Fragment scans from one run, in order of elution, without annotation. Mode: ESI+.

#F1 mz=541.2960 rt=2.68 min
151.0730	20
163.0730	25
165.0886	182
177.0886	999
195.0991	211
207.0992	803
227.1255	76
239.1254	24
253.1409	32
269.1356	59
283.1512	539
301.1616	209
315.1777	459
541.2960	140

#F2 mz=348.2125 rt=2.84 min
161.0548	162
210.1467	115
348.2123	999

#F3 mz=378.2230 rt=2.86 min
161.0549	150
210.1467	86
348.2124	999
378.2230	221

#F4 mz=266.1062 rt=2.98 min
56.9653	232
84.9599	49
124.9912	131
143.0018	639
161.0124	599
166.0178	50
184.0284	44
187.0645	44
205.0751	223
225.0803	324
231.0908	43
243.0906	999
261.1010	277
266.1064	129

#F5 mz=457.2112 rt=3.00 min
139.0727	408
151.0728	281
163.0729	118
205.0750	550
206.0785	218
215.0958	216
233.1064	460
234.1095	235
328.1880	347
346.1990	121
358.1988	253
386.2301	497
416.2411	999
457.2059	320

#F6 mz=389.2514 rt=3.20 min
130.0653	35
348.1900	16
389.2515	999

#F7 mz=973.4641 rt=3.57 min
222.0853	999
250.0800	285
267.1061	537
319.1743	280
350.1441	976
378.1396	125
384.1903	478
424.1851	854
452.1795	211
469.2061	391
512.2495	559
546.2648	120
552.2432	543
973.4662	712

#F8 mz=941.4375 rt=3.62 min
222.0853	759
250.0800	309
267.1062	367
293.1219	288
319.1741	298
350.1441	818
384.1898	412
424.1847	918
438.2002	166
469.2063	333
495.2220	258
512.2483	515
552.2433	384
941.4392	999

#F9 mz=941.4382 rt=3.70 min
222.0853	645
250.0799	243
267.1064	264
293.1219	305
319.1742	283
350.1441	741
384.1901	313
424.1849	793
452.1793	144
469.2061	269
495.2216	270
512.2486	306
552.2428	411
941.4395	999

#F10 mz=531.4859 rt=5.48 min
449.1738	7
531.4863	999

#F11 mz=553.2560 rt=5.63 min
57.0704	39
59.0143	28
76.0365	29
89.0598	48
113.9440	28
149.0072	28
153.8278	32
185.0813	29
235.0083	28
240.1206	29
328.2351	31
335.6965	40
527.1323	31
553.2567	999

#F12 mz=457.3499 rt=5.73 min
57.0704	16
59.9907	5
116.0529	27
117.0561	7
172.1155	23
173.1190	13
415.1883	6
416.1920	59
457.3503	999

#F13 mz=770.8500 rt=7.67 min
90.9767	534
158.9642	531
226.9518	999
294.9387	27
362.9266	113
430.9141	91
498.9017	117
566.8895	42

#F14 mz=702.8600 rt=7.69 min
90.9767	599
158.9642	597
226.9517	999
294.9384	26
362.9266	88
430.9140	297
498.9017	48
566.8893	46

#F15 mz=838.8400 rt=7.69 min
90.9767	525
158.9643	702
226.9517	999
294.9385	42
362.9268	140
430.9142	73
566.8890	47

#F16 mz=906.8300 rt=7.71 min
90.9767	469
158.9643	606
226.9518	999
294.9385	35
362.9268	162
430.9141	47
498.9016	30
634.8760	30

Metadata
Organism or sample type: Methylobacter tundripaludum
Mass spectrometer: Q-Exactive
Preparation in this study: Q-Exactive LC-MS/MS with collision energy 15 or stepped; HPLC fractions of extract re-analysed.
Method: stepped collision energy
Project: Methylobacter Natural Product Discovery
MassIVE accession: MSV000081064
